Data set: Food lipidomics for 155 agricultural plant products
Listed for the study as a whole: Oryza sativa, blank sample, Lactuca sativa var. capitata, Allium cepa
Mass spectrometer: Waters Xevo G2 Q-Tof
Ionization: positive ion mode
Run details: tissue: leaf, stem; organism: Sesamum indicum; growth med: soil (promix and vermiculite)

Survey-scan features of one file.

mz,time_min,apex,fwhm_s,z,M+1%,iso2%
171.151,1.86,5.5e2,5,-,-,-
620.412,1.86,5.2e2,1,-,-,-
634.412,1.86,4.4e2,2,-,-,-
566.396,1.86,2.9e2,4,-,-,-
546.354,1.87,3.8e2,2,-,-,-
740.451,1.88,1.1e3,3,-,-,-
599.402,1.88,4.9e2,5,-,-,-
309.227,1.88,4.7e2,4,-,-,-
603.431,1.88,3.0e2,3,-,-,-
337.268,1.89,5.0e2,2,-,-,-
545.340,1.89,5.0e2,1,-,-,-
170.129,1.89,4.8e2,3,-,-,-
585.431,1.89,4.8e2,3,-,-,-
627.455,1.89,3.6e2,2,-,-,-
616.407,1.89,8.9e2,4,1,62,-
129.105,1.89,2.8e2,2,-,-,-
619.441,1.89,9.4e2,3,-,-,-
615.404,1.89,8.4e2,4,-,-,-
171.149,1.89,5.9e2,5,-,-,-
633.424,1.89,4.1e2,3,-,-,-
1341.084,1.90,1.4e3,2,-,-,-
441.371,1.90,8.1e2,3,-,-,-
320.199,1.90,4.6e2,3,-,-,-
619.410,1.90,4.4e2,4,-,-,-
740.457,1.90,1.6e3,3,1,32,25
1006.797,1.90,7.1e2,3,-,-,-
617.414,1.90,5.8e2,3,-,-,-
1345.030,1.90,3.6e2,1,-,-,-
1350.416,1.90,2.7e2,2,-,-,-
147.930,1.91,9.0e2,4,-,-,-
1340.028,1.91,7.0e2,2,-,-,-
745.404,1.91,5.4e2,5,-,-,-
599.413,1.91,4.4e2,4,-,-,-
1007.041,1.91,4.0e2,3,-,-,-
679.448,1.91,3.0e2,2,-,-,-
741.428,1.91,7.8e2,2,-,-,-
1345.412,1.91,5.9e2,4,-,-,-
492.327,1.91,4.4e2,3,-,-,-
437.345,1.91,3.6e2,3,-,-,-
520.342,1.91,3.0e2,5,-,-,-
